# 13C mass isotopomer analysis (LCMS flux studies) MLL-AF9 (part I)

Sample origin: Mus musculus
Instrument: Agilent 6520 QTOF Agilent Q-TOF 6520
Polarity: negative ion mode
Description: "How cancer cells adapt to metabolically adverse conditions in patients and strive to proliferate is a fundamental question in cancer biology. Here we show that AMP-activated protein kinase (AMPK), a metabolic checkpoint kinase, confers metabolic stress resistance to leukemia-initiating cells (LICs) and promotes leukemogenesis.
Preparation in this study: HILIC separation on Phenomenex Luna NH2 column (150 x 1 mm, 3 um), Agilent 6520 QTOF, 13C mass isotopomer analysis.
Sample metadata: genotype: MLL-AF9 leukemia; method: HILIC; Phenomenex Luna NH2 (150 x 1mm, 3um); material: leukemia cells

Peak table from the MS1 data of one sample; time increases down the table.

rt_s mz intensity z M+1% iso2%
583 579.507 1.6e3 - - -
583 773.153 1.4e3 - - -
584 445.130 2.0e3 - - -
584 754.543 2.0e3 - - -
584 679.480 1.7e3 - - -
584 111.013 1.5e3 - - -
585 249.033 5.2e3 - - -
585 212.020 1.2e3 - - -
586 369.240 2.6e3 - - -
587 347.091 1.4e3 - - -
588 155.063 2.9e3 - - -
588 503.096 2.2e3 - - -
588 218.085 1.9e3 - - -
588 276.049 1.2e3 - - -
589 501.098 3.9e3 - - -
590 219.091 5.4e3 - - -
590 344.146 2.1e3 - - -
590 517.148 1.2e3 - - -
591 620.438 1.9e3 - - -
592 680.472 1.7e3 1 52 -
592 331.111 1.3e3 - - -
592 716.521 1.2e3 - - -
592 281.116 1.2e3 - - -
593 194.036 3.0e3 - - -
593 256.091 2.4e3 - - -
593 579.511 1.5e3 - - -
594 522.109 3.5e3 - - -
594 261.053 1.7e3 - - -
594 502.100 1.7e3 - - -
594 388.127 1.3e3 - - -
595 580.079 1.5e3 - - -
595 199.168 1.4e3 - - -
595 773.524 1.3e3 - - -
597 848.648 2.5e3 - - -
598 822.558 1.2e3 - - -
600 762.559 2.2e3 - - -
602 329.961 1.2e3 - - -
602 328.035 1.2e3 - - -
603 263.072 2.3e3 - - -
603 772.522 2.3e3 - - -
603 205.076 1.6e3 - - -
603 208.027 1.3e3 - - -
603 160.840 1.3e3 - - -
604 716.515 1.4e3 - - -
604 776.407 1.3e3 - - -
604 195.034 1.2e3 - - -
605 671.464 2.0e3 - - -
605 429.102 2.0e3 - - -
605 111.009 1.8e3 - - -
605 152.995 1.4e3 - - -
606 451.086 2.1e3 - - -
606 872.686 1.3e3 - - -
607 637.208 4.5e3 1 48 -
608 274.004 3.0e3 - - -
608 849.645 2.0e3 - - -
608 401.047 1.8e3 - - -
608 193.044 1.5e3 - - -
608 129.080 1.4e3 - - -
609 218.087 1.8e3 - - -
610 399.051 3.2e3 - - -
610 129.088 1.4e3 - - -
611 256.088 2.1e3 - - -
611 579.508 1.8e3 - - -
611 176.047 1.4e3 - - -
611 287.980 1.3e3 - - -
612 334.057 2.1e3 - - -
612 368.249 1.8e3 - - -
612 151.059 1.4e3 - - -
612 429.107 1.3e3 - - -
612 136.035 1.2e3 - - -
613 515.274 1.2e3 - - -
614 332.061 5.2e3 - - -
614 263.075 2.4e3 - - -
614 276.049 1.4e3 - - -
615 797.539 1.3e3 - - -
616 248.045 1.6e3 - - -
617 134.046 2.6e3 - - -
617 271.156 1.9e3 - - -
617 581.074 1.9e3 - - -
617 523.108 1.6e3 - - -
618 580.512 2.4e3 - - -
618 445.130 2.1e3 - - -
619 765.538 3.8e3 1 54 -
619 781.551 1.7e3 1 52 -
620 578.504 4.6e3 - - -
620 740.520 4.6e3 1 43 -
620 383.113 3.7e3 1 27 -
620 205.080 1.6e3 - - -
620 582.518 1.5e3 - - -
620 242.081 1.3e3 - - -
621 274.049 3.2e3 1 18 -
623 388.132 1.9e3 - - -
624 579.077 3.6e3 1 49 -
624 679.475 2.4e3 - - -
624 195.033 1.4e3 - - -
624 445.223 1.3e3 - - -
625 389.119 1.7e3 - - -
625 822.561 1.4e3 - - -
625 677.477 1.4e3 - - -
626 443.231 2.4e3 - - -
627 465.141 3.4e3 - - -
627 680.472 2.0e3 1 46 -
627 745.562 1.2e3 - - -
628 208.028 1.4e3 - - -
628 242.078 1.3e3 - - -
629 263.072 2.5e3 - - -
629 391.286 1.8e3 - - -
630 715.511 3.8e3 - - -
630 678.471 3.8e3 - - -
630 748.522 2.3e3 - - -
630 695.174 2.2e3 - - -
630 289.060 1.9e3 - - -
630 697.173 1.4e3 - - -
631 636.215 4.3e3 - - -
631 283.263 2.9e3 - - -
631 744.553 2.8e3 - - -
631 369.238 2.6e3 1 33 -
631 331.107 1.9e3 - - -
631 316.063 1.3e3 - - -
631 177.032 1.2e3 - - -
632 722.511 5.3e3 - - -
632 345.089 4.2e3 1 21 -
632 129.091 1.2e3 - - -
633 768.532 4.3e3 - - -
633 399.051 3.4e3 - - -
633 598.538 2.0e3 1 48 -
633 288.067 1.7e3 - - -
633 432.121 1.7e3 - - -
633 423.092 1.6e3 - - -
634 465.170 2.9e3 - - -
634 267.099 1.5e3 - - -
635 847.643 3.9e3 - - -
635 388.129 1.9e3 - - -
636 327.031 4.7e3 1 25 -
636 263.075 2.4e3 - - -
636 261.057 2.2e3 - - -
636 713.186 1.9e3 1 56 -
636 797.545 1.7e3 - - -
636 329.091 1.6e3 - - -
636 276.049 1.3e3 - - -
636 776.410 1.2e3 - - -
636 136.934 1.2e3 - - -
637 388.135 1.9e3 - - -
637 368.245 1.8e3 - - -
637 426.160 1.3e3 - - -
637 242.082 1.3e3 - - -
638 369.243 2.4e3 - - -
638 271.098 2.1e3 - - -
638 777.561 1.3e3 - - -
639 465.146 3.2e3 - - -
639 871.687 2.5e3 - - -
639 820.578 1.6e3 - - -
639 304.065 1.4e3 - - -
641 248.044 1.7e3 - - -
641 745.556 1.5e3 - - -
641 317.098 1.2e3 - - -
642 723.512 3.2e3 - - -
642 332.069 2.1e3 - - -
642 197.807 2.0e3 - - -
643 205.082 1.7e3 - - -
643 236.072 1.3e3 - - -
644 347.090 2.0e3 - - -
645 249.031 5.7e3 - - -
645 374.117 1.6e3 - - -
645 872.691 1.4e3 - - -
645 821.571 1.4e3 - - -
646 829.287 1.3e3 - - -
647 134.894 2.2e3 - - -
647 136.032 1.3e3 - - -
649 271.156 2.3e3 - - -
652 465.140 2.6e3 - - -
652 797.530 1.3e3 - - -
652 466.125 1.3e3 - - -
653 171.007 1.3e3 - - -
654 239.003 2.7e3 - - -
654 793.574 2.0e3 - - -
654 289.064 1.3e3 - - -
654 208.026 1.2e3 - - -
655 776.905 3.3e3 2 68 -
655 267.095 2.1e3 - - -
656 285.098 2.1e3 - - -
656 290.076 1.2e3 - - -
657 307.113 2.3e3 - - -
657 176.045 1.2e3 - - -
658 775.902 4.8e3 - - -
658 758.420 4.0e3 2 61 -
658 303.001 1.8e3 - - -
658 331.108 1.6e3 - - -
658 923.504 1.4e3 - - -
659 256.092 2.7e3 - - -
659 152.936 1.4e3 - - -
660 598.282 1.8e3 - - -
660 233.078 1.5e3 - - -
660 232.923 1.2e3 - - -
661 757.915 4.7e3 - - -
661 776.405 3.7e3 - - -
662 154.945 2.1e3 - - -
663 878.946 1.5e3 2 58 -
665 877.445 2.4e3 2 106 -
665 326.033 1.5e3 - - -
666 152.882 3.7e3 - - -
666 859.455 1.7e3 2 90 -
666 271.099 1.6e3 - - -
667 242.078 1.6e3 - - -
668 116.972 4.8e3 - - -
668 150.885 3.3e3 - - -
668 142.020 2.3e3 - - -
668 154.880 1.3e3 - - -
669 432.119 2.2e3 - - -
669 328.755 1.8e3 - - -
669 1130.996 1.3e3 2 122 -
669 500.634 1.2e3 - - -
670 92.927 5.5e3 - - -
670 326.758 2.0e3 - - -
670 929.900 1.7e3 2 96 -
670 780.537 1.3e3 - - -
671 502.629 1.3e3 - - -
672 270.796 5.4e3 - - -
672 396.140 4.4e3 - - -
672 878.452 2.3e3 - - -
672 260.918 2.0e3 - - -
672 230.078 1.7e3 - - -
673 223.019 1.5e3 - - -
673 208.844 1.3e3 - - -
673 579.081 1.2e3 1 52 -
674 205.082 2.0e3 - - -
674 444.673 1.7e3 - - -
675 210.840 2.0e3 - - -
676 266.803 5.3e3 - - -
676 438.214 2.1e3 1 33 41
676 442.675 1.4e3 - - -
678 94.924 3.8e3 - - -
678 118.969 2.3e3 - - -
679 129.091 1.2e3 - - -
680 162.040 1.9e3 - - -
680 326.036 1.5e3 - - -
681 334.126 4.5e3 - - -
681 276.931 2.2e3 - - -
681 246.108 1.4e3 - - -
683 259.920 2.7e3 - - -
683 198.957 1.3e3 - - -
684 161.055 3.0e3 - - -
684 272.794 2.1e3 - - -
684 222.042 1.7e3 - - -
684 878.946 1.3e3 - - -
684 329.090 1.3e3 - - -
684 232.923 1.3e3 - - -
684 797.525 1.2e3 - - -
685 152.028 5.7e3 - - -
685 332.915 2.4e3 - - -
685 314.903 1.6e3 - - -
687 248.045 1.4e3 - - -
687 879.459 1.2e3 - - -
688 330.918 5.1e3 1 29 -
688 165.039 4.9e3 - - -
689 333.139 3.1e3 - - -
689 267.071 2.9e3 - - -
689 334.133 1.6e3 - - -
690 854.498 1.3e3 - - -
690 198.954 1.2e3 - - -
691 202.081 1.8e3 - - -
691 331.106 1.7e3 - - -
692 250.039 2.5e3 - - -
693 290.083 1.6e3 - - -
693 248.041 1.4e3 - - -
693 215.033 1.3e3 - - -
694 349.018 2.5e3 - - -
694 362.960 1.2e3 - - -
695 303.000 5.5e3 - - -
695 171.006 4.1e3 - - -
695 152.996 2.2e3 - - -
695 1065.299 1.4e3 - - -
696 327.034 2.9e3 - - -
696 360.959 2.1e3 - - -
696 388.133 1.4e3 - - -
697 780.536 1.4e3 - - -
699 249.032 5.5e3 - - -
699 232.093 3.2e3 - - -
700 179.055 4.3e3 - - -
700 819.593 3.4e3 - - -
700 326.037 1.3e3 - - -
700 683.471 1.3e3 - - -
700 1065.047 1.2e3 2 141 -
701 298.028 2.4e3 - - -
701 697.486 1.8e3 1 45 -
702 218.077 2.0e3 - - -
702 219.062 1.8e3 - - -
702 314.905 1.7e3 - - -
702 377.129 1.5e3 - - -
702 259.104 1.5e3 - - -
703 276.047 1.3e3 - - -
704 433.193 2.7e3 - - -
705 411.109 1.7e3 - - -
705 152.936 1.4e3 - - -
706 252.053 2.9e3 - - -
707 655.439 2.5e3 1 54 -
707 326.041 1.7e3 - - -
708 211.081 1.3e3 - - -
709 378.240 1.9e3 - - -
710 176.982 1.6e3 - - -
710 241.092 1.2e3 - - -
711 416.125 3.1e3 - - -
711 412.073 2.3e3 - - -
711 276.052 1.3e3 - - -
712 641.425 2.4e3 1 37 -
712 550.641 1.3e3 - - -
712 780.540 1.3e3 - - -
713 1066.320 2.2e3 1 51 45
713 423.090 1.3e3 - - -
714 465.148 2.4e3 - - -
714 579.078 1.5e3 - - -
714 854.504 1.5e3 - - -
715 249.028 5.2e3 - - -
716 411.125 4.4e3 - - -
716 197.806 2.2e3 - - -
717 627.413 1.4e3 - - -
717 199.804 1.4e3 - - -
717 376.137 1.2e3 - - -
718 299.024 4.0e3 1 20 -
718 248.042 1.6e3 - - -
719 328.061 5.8e3 - - -
719 327.051 3.0e3 - - -
719 852.506 1.8e3 - - -
719 288.064 1.5e3 - - -
719 430.038 1.4e3 - - -
719 329.083 1.4e3 - - -
719 822.550 1.2e3 - - -
720 394.061 1.3e3 - - -
721 232.922 3.0e3 - - -
721 445.140 1.4e3 - - -
723 613.392 1.8e3 1 40 -
724 195.810 2.1e3 - - -
725 507.204 3.6e3 1 27 -
725 257.923 3.2e3 - - -
725 248.045 1.3e3 - - -
725 423.093 1.3e3 - - -
726 208.933 5.1e3 - - -
726 327.032 3.3e3 - - -
726 276.931 1.9e3 - - -
726 329.921 1.2e3 - - -
727 465.142 2.4e3 - - -
727 765.532 2.2e3 - - -
728 314.905 2.2e3 - - -
728 331.100 1.7e3 - - -
728 336.897 1.6e3 - - -
728 313.907 1.3e3 - - -
729 261.053 1.6e3 - - -
730 445.133 1.7e3 - - -
730 248.041 1.3e3 - - -
731 312.907 3.8e3 - - -
731 599.378 1.6e3 1 49 -
734 465.148 2.4e3 - - -
734 282.065 2.2e3 - - -
735 818.590 5.8e3 - - -
735 585.362 1.9e3 - - -
735 821.572 1.7e3 - - -
736 243.061 2.1e3 - - -
736 797.543 1.9e3 - - -
737 391.025 1.7e3 - - -
737 261.055 1.7e3 - - -
737 284.069 1.3e3 - - -
739 578.501 1.6e3 1 42 -
740 741.525 1.4e3 - - -
741 770.531 2.1e3 - - -
741 571.342 1.2e3 1 54 -
742 248.041 1.4e3 - - -
743 330.080 1.6e3 - - -
744 769.534 2.0e3 - - -
744 306.073 1.6e3 - - -
744 347.090 1.4e3 - - -
744 822.563 1.3e3 - - -
746 529.170 2.1e3 1 36 -
747 296.120 1.9e3 - - -
747 326.035 1.9e3 - - -
747 304.062 1.3e3 - - -
748 274.139 6.0e3 1 13 -
748 465.142 2.6e3 - - -
748 204.086 1.7e3 - - -
748 389.119 1.7e3 - - -
748 156.075 1.5e3 - - -
748 211.074 1.4e3 - - -
749 557.325 1.4e3 - - -
749 373.208 1.3e3 1 34 -
750 162.838 2.0e3 - - -
751 124.014 3.5e3 - - -
751 211.077 1.8e3 - - -
751 289.050 1.3e3 - - -
751 401.051 1.2e3 - - -
752 329.088 1.6e3 - - -
753 331.103 2.4e3 - - -
753 523.111 1.3e3 - - -
754 231.062 2.8e3 1 22 -
754 271.156 2.3e3 - - -
755 796.542 4.5e3 1 48 -
756 795.550 4.8e3 - - -
756 154.945 3.4e3 - - -
756 391.015 1.5e3 - - -
757 195.036 1.5e3 - - -
758 820.575 2.4e3 - - -
758 329.092 1.6e3 - - -
